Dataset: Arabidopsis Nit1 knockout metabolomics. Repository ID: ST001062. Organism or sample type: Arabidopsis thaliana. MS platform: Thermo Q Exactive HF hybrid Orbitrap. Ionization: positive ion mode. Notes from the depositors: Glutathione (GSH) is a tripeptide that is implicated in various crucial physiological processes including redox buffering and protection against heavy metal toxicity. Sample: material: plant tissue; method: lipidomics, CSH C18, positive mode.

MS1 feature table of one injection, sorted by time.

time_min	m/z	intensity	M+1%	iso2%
5.79	540.536	1.6e6	48	-
5.79	834.600	5.2e5	51	-
5.79	214.102	1.2e6	-	-
5.81	993.650	2.5e6	61	22
5.81	188.055	5.3e5	-	-
5.81	770.570	3.7e6	46	17
5.81	301.141	3.2e6	19	-
5.81	503.410	2.5e6	37	9
5.81	850.639	2.2e6	55	13
5.81	868.607	1.8e6	48	14
5.81	451.358	1.8e6	-	-
5.81	864.574	1.7e6	46	11
5.81	551.425	1.1e6	52	8
5.81	452.363	9.5e5	19	-
5.81	413.267	8.7e5	37	-
5.81	792.554	7.9e5	40	-
5.81	988.694	7.8e5	61	20
5.81	209.081	7.2e5	-	-
5.81	350.255	7.0e5	-	-
5.81	258.098	6.4e5	-	-
5.81	747.608	6.4e5	-	-
5.81	187.058	5.9e5	-	-
5.81	191.071	5.5e5	-	-
5.81	537.396	5.4e5	47	-
5.81	890.589	5.2e5	34	-
5.81	817.580	4.8e5	-	-
5.81	769.488	4.7e5	-	-
5.82	281.165	7.3e5	-	-
5.83	300.145	1.2e6	-	-
5.83	478.390	7.0e5	32	-
5.84	671.440	5.8e5	36	-
5.85	662.573	2.3e6	41	15
5.85	629.455	2.3e6	33	13
5.85	313.274	2.0e6	20	-
5.85	573.488	1.9e6	35	10
5.85	335.258	1.8e6	22	-
5.85	152.128	1.4e6	-	-
5.85	152.132	9.4e5	-	-
5.85	751.628	5.1e5	-	-
5.85	152.379	5.1e5	-	-
5.85	153.367	4.8e5	-	-
5.86	490.426	9.8e5	40	-
5.86	661.551	4.8e5	-	-
5.86	141.001	3.9e6	-	-
5.87	617.515	1.6e6	47	-
5.87	158.632	4.5e5	-	-
5.88	508.582	2.6e6	40	-
5.88	1165.009	1.1e6	84	42
5.88	731.492	1.1e6	49	-
5.88	655.471	8.5e5	-	-
5.88	599.504	7.7e5	-	-
5.88	337.274	7.7e5	-	-
5.88	694.496	4.8e5	24	-
5.88	707.492	3.8e6	-	-
5.88	736.544	2.6e6	45	-
5.88	165.860	2.4e6	-	-
5.88	473.399	2.3e6	29	-
5.88	165.865	1.5e6	11	-
5.88	166.111	1.1e6	-	-
5.88	170.117	1.0e6	-	-
5.88	607.391	9.4e5	48	-
5.88	722.531	8.9e5	-	-
5.88	748.593	8.3e5	-	-
5.88	166.116	7.2e5	-	-
5.88	792.606	6.7e5	64	-
5.88	187.636	6.6e5	-	-
5.88	1127.049	6.1e5	-	-
5.88	170.122	6.1e5	-	-
5.88	170.368	5.1e5	-	-
5.88	1191.024	4.9e5	113	-
5.89	723.510	1.3e6	41	-
5.91	406.794	7.4e5	-	-
5.91	701.410	7.1e5	39	-
5.91	848.505	6.7e5	-	-
5.91	812.581	4.7e5	30	-
5.91	574.517	3.9e6	35	-
5.91	800.617	1.5e6	-	-
5.91	856.607	1.3e6	56	38
5.91	887.566	1.2e6	46	-
5.91	878.588	5.0e5	56	-
5.94	503.410	1.5e6	28	-
5.94	801.621	8.6e5	-	-
5.94	520.437	6.2e5	38	-
5.95	847.552	4.6e5	-	-
5.95	802.642	3.1e6	53	17
5.95	595.530	2.0e6	-	-
5.95	795.539	1.1e6	-	-
5.95	193.649	5.9e5	-	-
5.95	194.888	5.5e5	-	-
5.95	629.567	5.4e5	39	-
5.95	612.558	5.4e5	36	-
5.95	611.556	5.1e5	-	-
5.97	770.571	2.7e6	48	15
5.98	865.528	1.7e6	62	23
5.98	909.538	1.7e6	66	34
5.98	796.543	5.7e5	30	-
5.98	420.810	4.9e5	63	-
5.98	792.554	4.7e5	-	-
5.99	762.602	2.7e6	39	13
5.99	596.527	2.0e6	35	11
5.99	891.528	1.1e6	71	40
5.99	601.482	7.8e5	48	-
5.99	209.081	5.8e5	-	-
5.99	931.520	4.7e5	85	34
6.01	660.558	8.2e5	48	-
6.02	749.624	4.4e6	55	17
6.02	579.532	4.6e5	47	-
6.03	301.141	3.5e6	18	-
6.03	324.217	2.9e6	22	-
6.03	925.535	1.5e6	67	32
6.03	413.267	1.0e6	-	-
6.03	812.694	9.8e5	58	-
6.03	436.343	9.1e5	27	-
6.03	796.610	7.2e5	57	-
6.03	242.121	6.8e5	-	-
6.03	191.071	4.9e5	-	-
6.03	905.572	4.8e5	-	-
6.03	341.306	4.6e5	28	-
6.04	187.058	6.2e5	-	-
6.04	160.023	6.0e5	-	-
6.04	228.105	5.7e5	-	-
6.05	903.565	2.1e6	62	-
6.05	428.389	6.7e5	23	-
6.05	812.578	6.3e5	-	-
6.05	787.602	4.6e5	-	-
6.06	782.646	1.5e6	70	-
6.07	810.599	2.4e6	48	-
6.07	478.390	8.7e5	33	-
6.07	279.153	6.4e5	-	-
6.07	758.570	6.1e5	-	-
6.07	654.604	3.2e6	53	11
6.07	767.634	1.2e6	67	21
6.07	197.151	7.7e5	-	-
6.08	236.168	1.8e6	-	-
6.08	887.731	5.6e5	59	-
6.08	998.722	5.3e5	57	-
6.08	197.157	4.8e5	-	-
6.09	800.625	2.7e6	60	17
6.09	969.650	1.1e6	55	19
6.09	852.650	9.0e5	76	-
6.09	696.616	4.7e5	45	-
6.09	814.633	2.1e6	54	-
6.09	131.163	1.7e6	-	-
6.09	806.585	1.5e6	24	-
6.11	141.001	4.3e6	-	-
6.11	214.102	1.4e6	-	-
6.11	159.030	9.0e5	-	-
6.11	236.074	9.0e5	-	-
6.11	200.074	7.7e5	-	-
6.11	219.048	7.1e5	-	-
6.11	214.074	6.4e5	-	-
6.11	214.106	5.3e5	-	-
6.11	805.581	2.9e6	-	-
6.11	214.078	1.7e6	-	-
6.11	214.080	1.6e6	-	-
6.11	216.095	9.4e5	-	-
6.12	907.533	1.6e6	54	26
6.13	366.264	1.5e6	-	-
6.13	856.607	1.2e6	51	-
6.13	891.528	6.7e5	-	-
6.14	536.577	7.0e5	-	-
6.17	980.648	3.2e6	84	54
6.17	878.521	5.6e5	-	-
6.17	223.632	4.5e6	16	-
6.17	223.389	3.7e6	38	-
6.17	223.639	2.8e6	-	-
6.17	720.554	2.2e6	40	-
6.17	994.665	2.1e6	86	50
6.17	1008.681	9.2e5	95	-
6.17	834.531	6.5e5	83	-
6.17	223.130	5.5e5	-	-
6.18	953.602	6.8e5	76	-
6.18	928.136	4.7e5	-	-
6.19	895.627	1.1e6	-	-
6.20	751.551	8.2e5	64	-
6.21	838.658	1.6e6	-	-
6.21	568.428	8.8e5	-	-
6.22	214.101	9.5e5	-	-
6.23	1088.706	4.8e5	-	-
6.23	748.661	1.7e6	72	-
6.23	839.659	1.1e6	-	-
6.23	584.525	4.5e5	-	-
6.25	915.526	3.9e6	76	38
6.25	870.622	2.3e6	49	18
6.25	552.433	1.5e6	42	-
6.25	209.081	7.9e5	-	-
6.25	688.573	6.1e5	-	-
6.25	840.651	5.6e5	49	-
6.26	746.571	1.7e6	38	-
6.26	782.645	7.9e5	44	-
6.26	896.674	6.0e5	67	-
6.26	749.624	3.9e6	56	15
6.26	732.667	3.8e6	52	16
6.26	939.549	2.8e6	82	44
6.26	748.615	5.6e5	-	-
6.26	203.180	5.1e5	-	-
6.26	867.592	4.8e5	-	-
6.27	543.493	8.8e5	39	-
6.27	766.652	5.4e5	63	-
6.28	826.678	1.0e6	53	20
